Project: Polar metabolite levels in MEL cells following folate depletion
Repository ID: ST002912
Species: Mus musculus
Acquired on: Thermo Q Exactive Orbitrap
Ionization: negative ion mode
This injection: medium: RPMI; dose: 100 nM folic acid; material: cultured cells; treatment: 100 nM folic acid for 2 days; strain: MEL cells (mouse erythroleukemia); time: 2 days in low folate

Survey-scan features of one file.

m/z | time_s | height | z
832.613 | 103 | 2.3e5 | 1
279.234 | 103 | 2.2e5 | -
644.603 | 103 | 2.1e5 | 1
483.275 | 103 | 1.9e5 | -
778.531 | 103 | 1.9e5 | 1
724.535 | 103 | 1.6e5 | -
742.544 | 103 | 1.5e5 | -
415.345 | 103 | 1.4e5 | -
699.499 | 103 | 1.4e5 | 1
353.202 | 103 | 1.4e5 | -
291.201 | 103 | 1.3e5 | -
307.265 | 103 | 1.3e5 | -
303.234 | 103 | 1.3e5 | -
716.528 | 103 | 1.3e5 | -
313.276 | 103 | 1.2e5 | -
239.239 | 103 | 1.0e5 | -
305.249 | 103 | 1.0e5 | -
663.464 | 103 | 9.7e4 | -
417.360 | 103 | 9.6e4 | -
88.063 | 103 | 9.2e4 | -
700.534 | 103 | 9.1e4 | -
571.168 | 103 | 9.1e4 | -
562.523 | 103 | 9.0e4 | -
91.178 | 103 | 7.5e4 | -
380.256 | 103 | 6.9e4 | -
838.563 | 103 | 5.9e4 | -
507.274 | 103 | 5.8e4 | -
697.486 | 103 | 5.6e4 | -
90.953 | 103 | 5.5e4 | -
277.185 | 104 | 2.6e5 | -
267.234 | 104 | 2.2e5 | -
388.157 | 104 | 1.7e5 | 1
329.307 | 104 | 1.4e5 | -
327.234 | 104 | 1.3e5 | -
343.171 | 104 | 1.2e5 | -
814.529 | 104 | 1.1e5 | -
763.568 | 104 | 1.1e5 | -
436.244 | 104 | 9.9e4 | -
359.282 | 104 | 8.9e4 | -
327.292 | 104 | 5.5e4 | -
435.959 | 106 | 1.5e5 | -
528.274 | 106 | 1.5e5 | -
568.271 | 106 | 1.1e5 | -
482.757 | 106 | 9.9e4 | -
447.136 | 106 | 9.8e4 | -
325.149 | 106 | 8.3e4 | -
301.218 | 106 | 7.5e4 | -
361.298 | 106 | 7.5e4 | -
280.953 | 107 | 2.9e5 | -
297.244 | 107 | 2.1e5 | -
218.987 | 107 | 1.8e5 | -
646.618 | 107 | 1.7e5 | 1
390.241 | 107 | 1.7e5 | -
437.269 | 107 | 1.2e5 | -
526.259 | 107 | 7.0e4 | -
327.165 | 107 | 6.9e4 | -
623.324 | 107 | 6.7e4 | -
743.548 | 107 | 6.5e4 | -
506.290 | 107 | 6.1e4 | -
225.150 | 107 | 4.8e4 | -
504.275 | 107 | 4.2e4 | -
128.036 | 108 | 4.7e5 | -
219.176 | 108 | 4.2e5 | 1
239.130 | 108 | 2.7e5 | -
223.029 | 108 | 2.2e5 | -
524.301 | 108 | 2.1e5 | 1
269.213 | 108 | 2.0e5 | -
221.155 | 108 | 2.0e5 | -
213.187 | 108 | 1.7e5 | -
248.081 | 108 | 1.7e5 | -
240.059 | 108 | 1.5e5 | -
241.057 | 108 | 1.1e5 | -
225.187 | 108 | 1.1e5 | -
287.260 | 108 | 1.1e5 | -
456.240 | 108 | 1.0e5 | 2
469.248 | 108 | 8.6e4 | -
196.985 | 108 | 8.0e4 | -
630.345 | 108 | 7.2e4 | -
281.143 | 108 | 6.8e4 | -
645.309 | 108 | 5.9e4 | -
646.457 | 108 | 5.7e4 | -
156.067 | 108 | 5.2e4 | -
182.989 | 108 | 5.1e4 | -
309.173 | 110 | 4.0e5 | 1
467.280 | 110 | 3.1e5 | -
271.228 | 110 | 3.0e5 | -
423.290 | 110 | 2.7e5 | 1
522.285 | 110 | 2.4e5 | 1
236.106 | 110 | 2.1e5 | -
621.309 | 110 | 1.7e5 | 1
619.293 | 110 | 1.7e5 | 1
481.750 | 110 | 1.6e5 | -
481.247 | 110 | 1.5e5 | -
464.316 | 110 | 1.4e5 | -
233.155 | 110 | 1.3e5 | -
299.203 | 110 | 1.2e5 | -
335.224 | 110 | 9.3e4 | -
311.127 | 110 | 8.5e4 | -
255.125 | 110 | 8.4e4 | -
116.935 | 110 | 8.4e4 | -
323.151 | 110 | 7.5e4 | -
241.073 | 110 | 7.2e4 | -
643.293 | 110 | 7.0e4 | -
311.224 | 110 | 6.9e4 | -
341.162 | 110 | 6.8e4 | -
235.134 | 110 | 6.8e4 | -
247.631 | 110 | 6.7e4 | -
584.360 | 111 | 5.0e5 | 1
496.270 | 111 | 3.7e5 | 1
163.062 | 111 | 2.5e5 | -
168.990 | 111 | 1.8e5 | -
482.256 | 111 | 1.6e5 | -
244.138 | 111 | 1.6e5 | -
235.171 | 111 | 1.1e5 | -
595.292 | 111 | 9.5e4 | -
247.135 | 111 | 9.3e4 | -
313.239 | 111 | 8.2e4 | -
223.134 | 111 | 7.6e4 | -
285.208 | 111 | 7.3e4 | -
207.140 | 111 | 6.9e4 | -
500.280 | 111 | 6.8e4 | -
377.235 | 111 | 6.7e4 | -
571.292 | 113 | 4.8e5 | 1
253.182 | 113 | 2.3e5 | -
193.091 | 113 | 2.2e5 | -
211.135 | 113 | 2.1e5 | -
288.128 | 113 | 1.2e5 | -
353.235 | 113 | 1.0e5 | -
195.140 | 113 | 9.7e4 | -
230.123 | 113 | 9.4e4 | -
220.147 | 113 | 7.7e4 | -
351.220 | 113 | 7.4e4 | -
236.097 | 113 | 7.3e4 | -
132.930 | 113 | 6.9e4 | -
628.330 | 113 | 6.8e4 | -
197.119 | 113 | 6.2e4 | -
315.255 | 113 | 5.8e4 | -
267.161 | 113 | 5.3e4 | -
395.258 | 114 | 5.5e5 | 1
409.238 | 114 | 5.0e5 | 1
282.208 | 114 | 4.7e5 | 1
568.365 | 114 | 2.8e5 | 1
480.312 | 114 | 1.5e5 | -
570.380 | 114 | 1.1e5 | -
450.264 | 114 | 1.1e5 | -
494.254 | 114 | 8.9e4 | -
569.276 | 114 | 8.7e4 | -
540.332 | 114 | 8.2e4 | -
197.155 | 114 | 6.3e4 | -
285.135 | 114 | 5.4e4 | -
281.177 | 114 | 5.3e4 | -
478.295 | 116 | 4.1e5 | 1
452.280 | 116 | 3.9e5 | 1
435.253 | 116 | 2.7e5 | 1
421.274 | 116 | 1.3e5 | -
580.329 | 116 | 1.1e5 | -
407.222 | 116 | 1.0e5 | -
604.328 | 116 | 1.0e5 | -
438.301 | 116 | 9.4e4 | -
329.191 | 116 | 9.0e4 | -
295.156 | 116 | 8.5e4 | -
570.344 | 116 | 7.0e4 | -
209.155 | 116 | 6.3e4 | -
568.329 | 116 | 6.1e4 | -
313.130 | 116 | 5.2e4 | -
134.895 | 116 | 4.3e4 | -
253.145 | 117 | 3.1e5 | -
436.285 | 117 | 2.6e5 | -
329.234 | 117 | 1.8e5 | -
209.095 | 117 | 1.4e5 | -
470.256 | 117 | 1.3e5 | -
153.093 | 117 | 9.9e4 | -
268.192 | 117 | 9.7e4 | -
216.107 | 117 | 9.5e4 | -
466.332 | 117 | 9.4e4 | -
185.075 | 117 | 9.2e4 | -
199.134 | 117 | 6.2e4 | -
227.166 | 117 | 5.4e4 | -
439.248 | 117 | 5.0e4 | -
85.005 | 117 | 4.6e4 | -
166.041 | 118 | 4.4e5 | -
554.313 | 118 | 4.3e5 | 1
528.295 | 118 | 2.9e5 | 1
281.060 | 118 | 1.6e5 | -
155.108 | 118 | 1.6e5 | -
149.010 | 118 | 1.6e5 | -
258.118 | 118 | 1.3e5 | -
469.296 | 118 | 9.1e4 | -
249.033 | 118 | 8.8e4 | -
149.098 | 118 | 8.7e4 | -
373.131 | 118 | 8.7e4 | -
213.150 | 118 | 7.9e4 | -
183.140 | 118 | 7.4e4 | -
274.125 | 118 | 7.1e4 | -
191.108 | 118 | 7.0e4 | -
287.223 | 118 | 6.9e4 | -
215.166 | 118 | 4.7e4 | -
228.197 | 120 | 3.7e5 | -
202.091 | 120 | 2.9e5 | -
381.206 | 120 | 9.0e4 | -
